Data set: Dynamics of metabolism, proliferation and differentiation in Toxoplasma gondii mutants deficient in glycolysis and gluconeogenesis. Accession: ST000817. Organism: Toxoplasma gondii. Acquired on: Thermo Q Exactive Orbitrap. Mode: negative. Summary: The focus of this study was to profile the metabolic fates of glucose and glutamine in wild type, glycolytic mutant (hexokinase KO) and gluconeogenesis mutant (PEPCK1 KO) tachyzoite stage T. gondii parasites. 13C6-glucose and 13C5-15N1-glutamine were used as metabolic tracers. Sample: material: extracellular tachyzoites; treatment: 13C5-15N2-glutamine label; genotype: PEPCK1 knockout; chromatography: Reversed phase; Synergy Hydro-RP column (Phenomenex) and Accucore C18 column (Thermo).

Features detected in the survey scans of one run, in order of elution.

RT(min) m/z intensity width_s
14.75 369.207 1.5e5 3
14.75 691.455 1.2e5 15
14.75 691.510 1.2e5 18
14.75 375.330 6.5e4 12
14.75 486.286 1.0e5 33
14.75 757.482 6.5e4 18
14.75 856.606 8.4e4 22
14.75 364.298 7.9e4 10
14.75 442.894 7.4e4 51
14.76 374.327 2.8e5 11
14.76 309.207 1.4e5 4
14.77 502.339 3.3e5 7
14.77 541.350 1.6e5 7
14.77 630.406 8.9e4 6
14.77 492.310 8.5e4 8
14.77 640.325 6.2e4 5
14.78 811.530 9.4e4 3
14.79 272.129 9.6e4 3
14.79 207.102 1.8e5 3
14.79 219.983 8.4e4 3
14.79 503.341 1.4e5 6
14.79 620.375 1.1e5 6
14.80 502.294 1.1e5 4
14.80 622.308 9.0e4 7
14.80 227.082 6.6e4 8
14.80 452.278 3.1e5 4
14.81 341.233 7.9e4 4
14.82 640.382 2.6e5 3
14.82 570.326 1.4e5 4
14.82 581.396 1.4e5 3
14.82 644.394 1.2e5 2
14.82 717.471 7.4e4 35
14.83 614.268 2.2e5 4
14.83 554.288 1.6e5 4
14.83 625.335 1.2e5 17
14.83 604.240 1.1e5 4
14.83 682.255 8.2e4 5
14.84 585.292 8.3e4 3
14.84 777.456 7.2e4 4
14.84 412.228 6.0e4 4
14.85 289.129 9.9e4 5
14.85 209.081 6.3e4 4
14.85 300.123 6.1e4 3
14.86 621.304 2.6e5 8
14.86 776.453 1.2e5 4
14.86 798.435 1.1e5 4
14.86 281.248 9.6e4 4
14.86 538.249 9.4e4 4
14.86 434.249 3.3e5 5
14.86 299.222 1.4e5 5
14.86 606.296 8.2e4 3
14.86 225.076 6.7e4 3
14.86 213.149 6.5e4 10
14.86 647.393 6.1e4 3
14.87 506.155 1.3e5 5
14.87 757.557 7.8e4 4
14.87 539.155 7.5e4 2
14.87 806.585 7.2e4 3
14.87 470.178 1.4e5 6
14.87 509.288 1.2e5 25
14.87 584.171 1.1e5 2
14.87 349.232 2.0e5 5
14.87 463.225 1.8e5 5
14.87 555.195 8.5e4 3
14.87 839.486 6.0e4 3
14.88 756.479 1.5e5 39
14.88 481.332 9.1e4 8
14.88 645.304 6.9e4 4
14.88 277.942 6.7e4 2
14.89 608.318 1.2e5 6
14.89 831.595 1.1e5 38
14.89 522.283 6.7e4 2
14.90 367.135 8.7e4 17
14.90 408.928 1.1e5 14
14.90 569.102 8.5e4 6
14.90 243.123 6.5e4 9
14.91 502.148 2.9e5 3
14.91 541.333 2.0e5 6
14.91 247.072 1.4e5 5
14.91 491.086 1.3e5 23
14.91 528.309 1.1e5 4
14.91 471.179 7.5e4 4
14.91 425.096 7.3e4 12
14.91 390.161 7.1e4 5
14.91 400.896 6.2e4 5
14.91 607.231 2.2e5 3
14.92 501.115 1.9e5 21
14.92 503.152 6.9e4 5
14.93 530.302 1.1e5 6
14.93 631.423 9.3e4 2
14.93 410.925 8.6e4 11
14.93 381.114 7.3e4 3
14.93 618.298 6.7e4 4
14.93 413.070 6.3e4 16
14.94 328.119 6.4e4 3
14.94 144.990 6.3e4 9
14.95 447.255 3.2e5 6
14.95 357.108 2.5e5 25
14.95 595.312 1.2e5 13
14.95 144.065 7.6e4 5
